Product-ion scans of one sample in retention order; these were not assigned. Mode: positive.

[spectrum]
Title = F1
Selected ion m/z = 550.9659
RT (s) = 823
m/z (Th),Abund
298.3408,999
299.1697,384
297.9596,180
300.1465,78
296.3016,46

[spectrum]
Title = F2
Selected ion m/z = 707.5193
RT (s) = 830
m/z (Th),Abund
626.3172,999
451.0531,644
627.1291,599
644.5850,543
705.5834,457
689.3033,351
505.2094,228
562.3344,218
690.8989,197
534.2100,180
567.4591,178
705.3036,172
311.0532,171
527.1470,169
690.4606,167
424.9596,162
705.8476,161
625.4327,148
631.3029,143
606.3062,139
461.3659,135
318.8338,120
427.0226,94
525.0515,79
650.2297,70
475.9934,65
468.1457,59

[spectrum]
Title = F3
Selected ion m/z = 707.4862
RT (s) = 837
m/z (Th),Abund
624.1468,999
689.3658,868
567.4534,761
624.3735,760
663.4593,583
409.0217,534
688.5261,464
342.0220,461
585.1837,448
551.3038,444
563.1472,440
311.1783,424
581.1779,407
705.5847,399
625.0907,398
653.2722,368
300.0844,351
569.2406,334
453.2719,322
433.9281,312
464.0530,305
680.3959,275
664.7099,270
330.9282,234
691.5685,212
575.3044,202
585.4992,196
619.3325,159
529.1775,159
309.1132,140
664.2724,134
476.4604,131
425.0833,112
207.0170,105
674.1418,96
566.4255,58

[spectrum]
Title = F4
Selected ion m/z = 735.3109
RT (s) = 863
m/z (Th),Abund
654.2181,999
502.1985,699
501.1338,627
653.3338,495
519.2141,278
385.0422,246
386.0353,237
503.2339,220
655.3228,176
520.1434,148
653.6989,144
517.1669,139
521.1691,107
654.5507,104
358.9905,78
518.3850,75
608.1786,70
676.6155,65
652.9185,61
639.2129,56
654.8087,53
635.2450,50
519.8967,44
533.3029,43
456.1835,42
733.5023,41

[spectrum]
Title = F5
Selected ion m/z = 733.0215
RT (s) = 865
m/z (Th),Abund
653.2562,999
501.1964,899
519.2546,627
654.2748,451
502.1825,351
385.0606,342
520.2441,169
653.7563,126
652.5490,112
533.0920,96
396.9541,94
386.1110,89
239.0000,84
517.2404,74
655.3849,59
503.1803,58
532.0978,54
384.7133,50
615.4906,50
652.3326,41

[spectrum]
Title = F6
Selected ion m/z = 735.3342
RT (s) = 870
m/z (Th),Abund
502.1279,999
653.8341,644
480.1157,572
521.0219,526
518.8063,497
654.9958,486
457.1158,441
516.0217,280
648.4297,271
656.4281,268
546.2400,230
483.0841,191
653.2401,185
485.3975,177
266.9903,147
453.0511,142
663.2394,139
454.2079,129
518.2664,78
509.0513,73
659.3666,73
623.4550,69
593.3607,60
716.5488,57
654.2275,56
519.3638,41

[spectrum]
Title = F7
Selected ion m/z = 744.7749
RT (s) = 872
m/z (Th),Abund
663.4043,999
664.3684,438
607.2844,172
608.3380,110
665.3391,103

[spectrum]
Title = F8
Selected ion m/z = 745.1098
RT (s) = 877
m/z (Th),Abund
663.3870,999
664.3622,566
675.3648,179
665.4203,174
607.2793,158
608.3052,89
676.2703,62
677.4164,60

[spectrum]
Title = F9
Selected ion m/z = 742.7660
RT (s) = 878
m/z (Th),Abund
663.3795,999
664.3754,161
607.2957,121

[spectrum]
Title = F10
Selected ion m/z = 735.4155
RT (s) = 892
m/z (Th),Abund
654.2884,999
655.3043,507
653.4105,220
456.2558,216
653.2144,179
534.0601,130
656.0530,116
733.4355,115
665.7094,107
516.3656,102
236.1157,90
454.1156,88
535.1471,85
656.2819,81
592.4304,78
492.1472,66
545.0837,61
577.3972,58
672.5536,55
650.4911,51
578.2719,49

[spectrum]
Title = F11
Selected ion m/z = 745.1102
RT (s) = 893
m/z (Th),Abund
664.3941,999
663.4384,198
665.4441,142
573.3810,98
608.2916,83
701.5876,76
675.3967,68
507.4280,57
665.0262,52
702.5090,49
667.5218,43
519.8990,41

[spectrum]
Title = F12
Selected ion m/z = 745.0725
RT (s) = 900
m/z (Th),Abund
664.3984,999
663.2752,280
463.4908,230
665.3647,215
462.9317,212
321.1155,166
661.3345,166
617.4238,163
728.4292,155
665.6215,146
436.3073,143
663.9596,117
718.3031,111
701.6024,102
608.4832,99
675.3301,97
684.6782,96
666.7820,90
700.4279,80
727.3788,77
465.1780,76
487.2733,76
583.6154,75
708.4283,66
579.3655,62
490.4013,62
575.2086,57
424.9901,52
489.2726,42
490.1173,40

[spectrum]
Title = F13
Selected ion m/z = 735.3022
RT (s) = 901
m/z (Th),Abund
654.2930,999
479.1299,418
733.4834,345
456.2836,316
236.0219,308
655.3729,292
474.2499,238
578.4591,220
475.1779,206
439.3345,184
653.1469,175
575.3342,154
593.4944,146
497.3658,139
527.2404,136
716.6467,130
426.9902,109
477.2719,108
257.9904,106
365.1471,91
666.4601,90
559.3661,89
478.1780,81
455.0847,74
508.1785,70
313.8641,63
498.2076,62
715.4570,50
565.5204,49
457.0824,43
650.5215,42
492.2715,40

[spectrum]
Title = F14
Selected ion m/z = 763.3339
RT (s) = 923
m/z (Th),Abund
681.3672,999
529.2954,962
682.2787,714
530.2268,666
413.1339,611
547.2198,591
548.2084,506
683.4357,283
680.9357,164
682.4910,137
664.2113,121
561.1542,119
684.2407,117
546.1534,107
413.9653,88
414.1106,82
546.5934,79
681.7092,68
549.3352,68
550.4916,67
544.7719,66
561.5488,62
680.0247,62
545.2436,61
502.1485,60
531.3683,58
527.0848,58
683.0070,57
599.4692,54
760.3364,50
500.3656,46
531.1733,44

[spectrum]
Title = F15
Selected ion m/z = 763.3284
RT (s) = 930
m/z (Th),Abund
682.2388,999
531.2567,449
484.1732,397
545.2405,380
548.3344,361
467.2921,344
530.4301,310
529.1498,240
717.8351,233
509.9593,215
413.1472,213
547.2094,209
549.3391,201
442.0533,168
530.1556,152
482.2808,152
561.2406,137
683.2413,135
413.4516,112
594.0216,111
680.0222,105
381.8968,96
409.0841,96
681.2408,95
647.0533,88
441.0526,83
395.0532,80
473.0524,77
682.6076,62
334.0844,60
364.1455,53
480.2394,53
557.3016,48
681.9883,46

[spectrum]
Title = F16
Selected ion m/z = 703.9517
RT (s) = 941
m/z (Th),Abund
569.2996,999
418.9674,293
263.0314,177
621.2956,139
570.2415,128
670.4905,116
284.9000,103
564.1783,86
327.9280,82
622.3967,80
419.9905,57
571.3035,42

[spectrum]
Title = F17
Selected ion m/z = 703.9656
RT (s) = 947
m/z (Th),Abund
569.2963,999
418.9352,491
421.0219,442
563.3074,349
571.3345,225
532.4592,131
564.4600,117
420.0211,103
284.8340,99

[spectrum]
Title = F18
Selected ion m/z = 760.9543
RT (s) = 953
m/z (Th),Abund
681.3659,999
682.3219,576
683.3038,149
504.1675,122
680.6851,111
547.0938,62
465.2753,59
481.2722,44

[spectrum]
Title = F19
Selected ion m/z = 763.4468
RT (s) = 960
m/z (Th),Abund
683.3734,999
482.2604,620
480.1961,616
682.3285,582
500.0705,218
479.1371,172
499.2432,156
501.4024,140
601.4294,107
483.3238,103
459.1467,91
423.2095,70
498.2404,62
761.5527,62
235.9275,59
500.3511,51
681.8715,47
664.2731,44

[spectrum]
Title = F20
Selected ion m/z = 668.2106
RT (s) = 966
m/z (Th),Abund
587.3499,999
586.3419,731
588.3308,256

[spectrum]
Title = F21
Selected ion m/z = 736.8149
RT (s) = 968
m/z (Th),Abund
456.1380,999
615.3368,693
480.2279,589
474.1492,495
538.3388,340
457.1745,294
499.1313,274
556.4880,256
236.1094,228
574.4755,198
557.3901,197
574.2373,175
276.0530,163
539.3032,163
616.3107,162
259.1334,160
475.0674,157
538.7349,132
558.3978,124
479.4285,113
575.4415,102
256.9439,97
482.2331,95
481.1568,91
475.3370,88
376.2198,86
617.3967,81
539.4602,73
691.3461,72
494.3035,71
383.2409,69
526.2391,69
331.0530,68
559.4286,66
474.3177,62
458.1905,60

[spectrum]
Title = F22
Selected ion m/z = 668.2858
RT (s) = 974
m/z (Th),Abund
589.2128,999
588.1830,946
587.3632,795
586.5240,576
587.0095,522
569.4592,509
588.3864,501
651.6157,495
584.2737,484
463.0824,241
586.1887,213
445.1144,190
346.9586,172
409.2430,109
650.4174,53

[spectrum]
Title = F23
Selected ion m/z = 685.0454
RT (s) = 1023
m/z (Th),Abund
666.6248,999
667.5660,471
668.5851,126
648.4327,62
282.1974,55
283.1371,41

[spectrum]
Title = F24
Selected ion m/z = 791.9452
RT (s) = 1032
m/z (Th),Abund
709.2907,999
711.2906,639
710.2886,499

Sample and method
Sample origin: Fungi
MS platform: amaZon X
Study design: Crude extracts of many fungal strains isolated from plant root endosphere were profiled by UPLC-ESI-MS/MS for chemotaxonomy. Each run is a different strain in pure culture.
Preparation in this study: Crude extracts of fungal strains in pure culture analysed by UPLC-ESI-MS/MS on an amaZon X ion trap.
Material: crude extract of pure fungal culture
Method: UPLC-ESI-MS/MS, amaZon X
Setting: root endosphere isolate
Study: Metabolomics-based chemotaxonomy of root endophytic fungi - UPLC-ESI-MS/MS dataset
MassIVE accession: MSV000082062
